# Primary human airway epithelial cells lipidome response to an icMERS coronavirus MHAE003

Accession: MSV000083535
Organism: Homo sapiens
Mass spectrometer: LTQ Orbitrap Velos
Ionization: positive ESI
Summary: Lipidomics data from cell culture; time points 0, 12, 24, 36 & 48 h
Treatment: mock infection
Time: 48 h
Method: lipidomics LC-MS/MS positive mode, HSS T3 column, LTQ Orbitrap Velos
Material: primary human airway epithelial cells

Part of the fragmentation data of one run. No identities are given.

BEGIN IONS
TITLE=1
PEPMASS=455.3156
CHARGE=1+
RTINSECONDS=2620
140.1257 62
155.1736 17
187.2283 15
189.2077 17
217.2382 19
245.1997 55
311.3434 17
315.2937 22
325.3691 44
329.3310 15
333.6872 15
353.2509 40
355.4370 21
380.9696 12
385.4574 53
391.4724 17
392.4814 17
394.6880 29
398.4009 67
399.4762 100
410.7010 36
412.8732 13
418.6599 15
424.4961 16
425.4795 13
426.6803 15
439.7725 27
END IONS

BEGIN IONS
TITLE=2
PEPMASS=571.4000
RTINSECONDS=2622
267.2804 7
371.4075 12
440.5393 4
489.5676 4
508.6516 8
511.6981 11
512.6671 4
513.5459 15
514.4597 11
515.5765 19
524.6313 5
525.9981 6
527.5420 10
535.7085 4
536.6599 7
538.6446 5
539.6434 8
552.6786 49
553.6338 100
554.6208 16
562.2548 8
563.1536 12
END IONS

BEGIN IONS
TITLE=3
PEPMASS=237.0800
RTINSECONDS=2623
116.9681 51
134.9786 7
195.0361 100
237.0830 14
END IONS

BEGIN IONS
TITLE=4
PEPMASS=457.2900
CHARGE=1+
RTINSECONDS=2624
345.1611 5
401.2238 36
457.2856 100
END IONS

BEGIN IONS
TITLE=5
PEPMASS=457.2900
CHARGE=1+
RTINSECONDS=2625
345.3697 4
401.3711 100
401.9771 12
438.6834 4
END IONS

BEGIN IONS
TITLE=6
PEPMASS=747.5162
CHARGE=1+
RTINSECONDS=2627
184.0732 100
185.0770 13
463.2184 11
465.2347 6
END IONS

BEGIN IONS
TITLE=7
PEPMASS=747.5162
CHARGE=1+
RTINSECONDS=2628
184.1743 92
389.4795 8
408.4439 16
463.5142 19
465.4542 10
517.7705 8
562.8230 38
575.7549 22
582.2090 12
587.7896 8
589.8057 16
606.9613 13
617.5894 12
623.7769 13
633.7032 8
634.9811 11
635.7372 10
649.7950 38
659.7544 10
660.8550 15
662.4954 11
673.8676 16
675.8201 11
687.7559 49
688.7809 22
689.7102 46
701.7747 11
703.7233 13
711.8102 22
712.7803 9
715.8091 17
719.0348 8
729.3002 24
729.9473 100
731.0474 43
738.3135 9
END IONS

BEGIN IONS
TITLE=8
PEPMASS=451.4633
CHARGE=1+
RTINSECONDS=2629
109.1398 20
123.1622 100
137.1736 13
165.1410 16
167.1760 9
179.2117 16
181.2044 9
183.1818 21
309.6620 12
349.3679 12
376.7105 9
395.4790 96
407.6514 11
END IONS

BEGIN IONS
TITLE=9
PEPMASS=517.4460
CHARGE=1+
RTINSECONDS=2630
405.4791 100
406.2540 11
445.6698 6
499.6501 11
502.5911 14
END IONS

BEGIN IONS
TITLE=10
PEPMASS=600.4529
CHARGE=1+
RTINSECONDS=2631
319.2622 10
320.0454 7
345.3573 9
368.6917 5
377.4647 14
400.6617 5
426.6760 9
441.6503 6
455.7013 6
460.6718 9
461.6552 6
468.6889 6
483.7345 7
487.7173 17
488.5745 8
502.7658 20
513.5678 49
515.5445 13
516.6943 6
525.7250 6
537.6132 7
539.0015 5
539.7013 17
540.5875 11
542.5345 11
543.5781 25
544.6347 22
555.7882 5
557.0004 7
557.7164 10
558.6464 17
564.9279 15
581.7880 36
582.7565 100
583.6456 61
591.7471 6
END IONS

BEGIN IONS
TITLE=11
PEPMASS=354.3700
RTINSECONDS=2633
175.1559 100
175.8150 14
297.2247 16
335.6688 5
337.4119 79
END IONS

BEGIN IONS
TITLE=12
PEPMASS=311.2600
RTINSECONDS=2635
95.1108 63
111.1259 34
121.1493 84
125.1163 17
135.1332 100
141.1860 8
151.1516 34
163.1671 36
167.1786 15
181.2138 12
181.9589 8
189.2292 27
193.1508 9
201.1957 46
212.2396 9
220.1812 12
238.1158 16
270.1440 11
END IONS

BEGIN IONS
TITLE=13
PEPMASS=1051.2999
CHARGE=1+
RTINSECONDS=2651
485.7367 38
531.7028 29
629.8656 49
695.5091 49
722.3739 32
749.7479 31
750.9336 29
791.8533 53
795.6818 41
800.4829 33
807.9286 30
810.1055 45
841.7153 86
846.9003 39
871.9957 48
881.6456 34
892.9196 90
899.7675 35
906.9292 40
911.5414 91
921.7422 37
936.8191 44
939.6672 41
960.9113 41
966.2751 61
966.9546 100
978.4724 49
985.1010 56
985.9751 46
988.4377 44
1006.6351 62
1010.4794 37
1017.0089 32
1019.6958 44
1033.0240 58
1033.9619 78
END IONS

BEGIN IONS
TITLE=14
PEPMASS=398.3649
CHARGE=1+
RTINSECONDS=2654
146.0811 65
338.3774 12
342.3731 13
356.3520 46
368.3890 10
379.3760 5
380.3890 100
END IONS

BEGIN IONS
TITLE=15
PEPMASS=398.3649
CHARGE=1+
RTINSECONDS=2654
146.0848 100
381.4295 15
END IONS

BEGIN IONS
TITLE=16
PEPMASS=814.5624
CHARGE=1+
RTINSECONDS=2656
184.1570 40
433.4211 14
435.5227 7
459.5463 4
475.4445 5
476.4834 5
489.4521 11
629.1857 8
629.8336 100
702.8771 4
729.6283 9
738.3545 7
739.7767 8
740.7263 33
751.7683 4
754.8035 6
755.7886 10
756.8104 12
769.5251 4
778.8728 9
780.8455 8
796.7865 45
797.9351 6
END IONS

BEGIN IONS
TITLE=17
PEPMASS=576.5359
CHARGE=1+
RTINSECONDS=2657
123.1169 2
197.1508 3
202.1072 2
309.2759 7
352.2817 14
421.4015 9
464.4067 35
576.5322 100
END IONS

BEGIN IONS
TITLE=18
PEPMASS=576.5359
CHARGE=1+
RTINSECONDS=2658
197.2298 22
284.9472 6
309.3747 71
310.3743 11
334.7858 8
391.8371 10
447.6570 16
450.6959 7
451.6577 10
461.6868 7
463.6792 22
465.5490 100
487.7427 6
491.4707 7
500.5066 7
507.2586 14
513.7538 6
515.9044 8
516.6938 15
517.6787 12
518.6610 17
519.6769 12
520.6500 10
521.7475 14
522.3981 30
530.6860 8
531.6669 9
534.9365 5
540.7911 7
541.6414 6
544.8201 14
545.6212 6
550.9315 9
557.6999 37
558.6609 87
559.6630 34
END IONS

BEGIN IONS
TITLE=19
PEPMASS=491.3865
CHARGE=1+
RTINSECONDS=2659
123.1047 33
181.1898 12
193.2157 18
235.1871 14
267.3340 19
371.3240 12
378.4167 14
407.4734 12
415.6811 29
419.6710 13
432.4443 19
445.7145 49
446.7897 13
447.6535 18
455.6506 81
459.6511 36
463.6790 59
472.7417 100
474.6768 99
483.1274 29
END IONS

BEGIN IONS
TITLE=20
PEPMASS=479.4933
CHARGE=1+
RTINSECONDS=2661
140.1434 100
423.3922 5
434.4845 26
461.5662 32
462.5179 10
END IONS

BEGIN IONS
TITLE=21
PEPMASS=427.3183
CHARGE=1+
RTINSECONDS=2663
129.0450 6
143.0621 11
185.1763 6
189.1638 13
217.2154 90
259.2514 4
269.2194 46
287.3266 12
307.3476 100
367.4398 6
371.3547 10
391.7686 4
409.4866 65
410.4428 13
END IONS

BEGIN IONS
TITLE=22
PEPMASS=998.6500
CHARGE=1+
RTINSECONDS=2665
264.3063 9
464.5669 6
492.4991 7
493.5783 19
494.7461 10
511.7236 6
515.4472 4
655.6326 15
704.6802 5
713.6962 5
738.9821 5
771.0104 4
777.6211 5
817.7732 5
835.7921 6
836.9778 14
864.8909 5
878.7679 20
879.5803 13
884.9161 6
887.0033 8
890.2386 6
901.6056 5
913.9731 10
933.3990 5
936.8362 7
939.0994 12
942.7708 7
946.2190 4
954.9069 4
963.8763 8
980.8781 100
981.9319 7
END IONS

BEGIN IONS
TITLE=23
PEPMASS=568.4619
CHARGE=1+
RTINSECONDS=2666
123.1170 24
311.2950 10
328.3217 4
368.3527 100
394.3686 5
568.4578 36
END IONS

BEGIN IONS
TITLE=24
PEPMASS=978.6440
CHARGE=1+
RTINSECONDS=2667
236.2373 6
252.2687 12
264.2687 100
282.2793 14
474.4673 7
476.4825 7
492.4774 13
END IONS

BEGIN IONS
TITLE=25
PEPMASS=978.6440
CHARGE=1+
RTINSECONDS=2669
264.2969 99
265.0115 6
282.3095 4
474.5719 100
493.3232 6
654.6894 31
816.8124 80
END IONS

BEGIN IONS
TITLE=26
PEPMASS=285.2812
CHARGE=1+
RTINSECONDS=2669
95.0856 96
97.1012 75
102.0915 80
103.0753 100
END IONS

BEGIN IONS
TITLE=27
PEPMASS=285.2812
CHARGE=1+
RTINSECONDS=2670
89.1105 85
115.1121 14
130.9470 25
135.1634 27
153.1660 33
167.2193 52
202.1364 10
225.2405 26
229.2873 100
243.2559 66
END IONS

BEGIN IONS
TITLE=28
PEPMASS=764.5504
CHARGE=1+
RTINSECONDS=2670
117.0700 13
184.0732 100
185.0772 13
186.0783 6
227.1995 11
255.2311 7
283.2628 6
581.4185 7
623.4996 9
END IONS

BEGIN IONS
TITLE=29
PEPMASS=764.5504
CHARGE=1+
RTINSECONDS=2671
184.1301 24
185.2402 6
499.5135 6
500.5135 12
515.7152 5
528.7514 6
534.8131 7
547.6913 8
571.7020 5
576.5470 11
578.5710 7
579.8024 29
621.0812 7
622.8168 7
623.6666 100
624.5968 8
644.6583 5
651.6635 6
652.7501 6
665.5618 7
666.8690 9
681.1021 8
683.8766 9
688.7882 9
701.7460 8
704.8970 14
705.6277 28
706.8273 20
719.1271 6
721.6689 8
728.7733 20
732.7466 7
746.0616 24
746.8787 96
747.7915 40
756.2227 9
END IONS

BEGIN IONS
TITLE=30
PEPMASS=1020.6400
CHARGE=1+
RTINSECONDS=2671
695.5260 5
856.5748 16
857.5798 98
858.5817 51
1020.6352 100
END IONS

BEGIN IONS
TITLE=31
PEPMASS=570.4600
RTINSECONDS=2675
123.1169 41
124.1202 16
311.2948 4
312.2980 7
329.3246 7
368.3525 44
369.3556 100
370.3589 18
395.3711 5
570.4632 37
END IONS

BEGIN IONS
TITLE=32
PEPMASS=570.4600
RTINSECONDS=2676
241.2641 100
242.2690 66
284.3265 47
452.6566 68
513.6104 28
551.6685 21
552.7096 39
END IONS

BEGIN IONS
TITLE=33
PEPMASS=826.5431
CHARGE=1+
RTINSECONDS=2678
184.0835 59
514.3029 4
526.7812 6
540.7529 4
546.4117 5
553.6888 4
556.5786 5
562.4774 11
639.9493 5
641.0394 6
641.8150 18
673.0995 4
686.0645 11
686.7225 6
694.4504 6
704.8258 4
714.8687 15
739.7114 21
741.7228 10
749.8860 5
751.0112 10
755.7128 5
766.8781 12
767.7432 13
768.9988 15
769.9054 7
770.8132 4
790.6471 8
792.9761 11
794.9653 6
795.7163 5
808.1982 6
808.9838 100
809.8503 13
END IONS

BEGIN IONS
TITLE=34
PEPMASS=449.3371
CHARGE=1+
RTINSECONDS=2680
109.1279 6
123.1191 12
137.1609 4
151.1236 5
207.2202 4
393.3800 21
413.4998 11
430.5196 7
431.5207 100
432.3735 10
END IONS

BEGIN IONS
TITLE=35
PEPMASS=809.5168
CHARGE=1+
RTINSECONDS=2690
106.9098 6
119.1033 6
133.0856 10
139.9051 5
146.9818 30
154.1793 5
158.8656 6
184.0732 100
234.2071 6
243.8888 7
255.2310 34
256.2354 9
262.1783 6
283.2627 29
311.2930 11
541.4233 14
559.4604 7
562.9441 6
569.3217 8
604.5310 6
626.5227 14
631.5028 8
639.2908 5
724.4905 10
END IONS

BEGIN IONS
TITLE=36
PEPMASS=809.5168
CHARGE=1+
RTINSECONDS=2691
184.1905 10
445.3629 11
453.4419 17
455.4568 7
480.6968 8
481.5090 17
483.5098 12
496.5993 10
499.4736 14
501.6647 13
549.5414 8
551.8207 9
567.5036 9
623.9237 7
624.7515 7
626.7922 20
668.9448 14
697.9653 10
721.7325 8
724.6581 77
729.3744 7
735.8392 12
739.7163 7
749.8475 28
750.8092 87
751.8644 17
757.2643 8
759.4723 11
764.7937 8
766.7863 8
774.6910 34
791.7225 100
792.5142 62
795.7903 9
800.7664 45
801.5350 7
END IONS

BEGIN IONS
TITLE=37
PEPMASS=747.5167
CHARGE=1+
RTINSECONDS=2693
184.0732 100
185.0768 14
563.4639 6
564.4676 28
END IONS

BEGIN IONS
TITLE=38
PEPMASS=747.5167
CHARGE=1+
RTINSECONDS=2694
184.1247 26
562.7901 13
563.8890 6
564.7107 13
575.6998 5
606.7849 7
617.7482 4
634.7417 6
635.7488 7
649.7844 7
673.8256 4
687.7777 23
688.7120 100
689.8357 12
703.6389 5
711.8506 5
715.9546 4
729.1178 8
729.9028 39
730.7672 10
END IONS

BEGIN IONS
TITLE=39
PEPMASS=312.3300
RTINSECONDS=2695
97.1182 16
110.0687 15
125.1628 37
135.0445 31
136.0795 15
137.1152 19
138.1166 28
138.9532 13
153.1116 19
155.1843 17
166.1618 19
199.1125 13
235.2344 20
237.1064 100
239.2346 22
240.2889 30
241.8386 31
252.2956 46
255.2872 33
256.2756 51
267.2639 69
295.3112 97
END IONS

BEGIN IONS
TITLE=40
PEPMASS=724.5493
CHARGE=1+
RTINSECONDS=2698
184.1063 100
184.8056 13
361.4284 4
364.3544 10
390.4382 20
541.6207 8
583.7567 5
665.5725 32
666.5583 4
679.7103 5
705.8130 4
706.8378 10
707.8105 4
END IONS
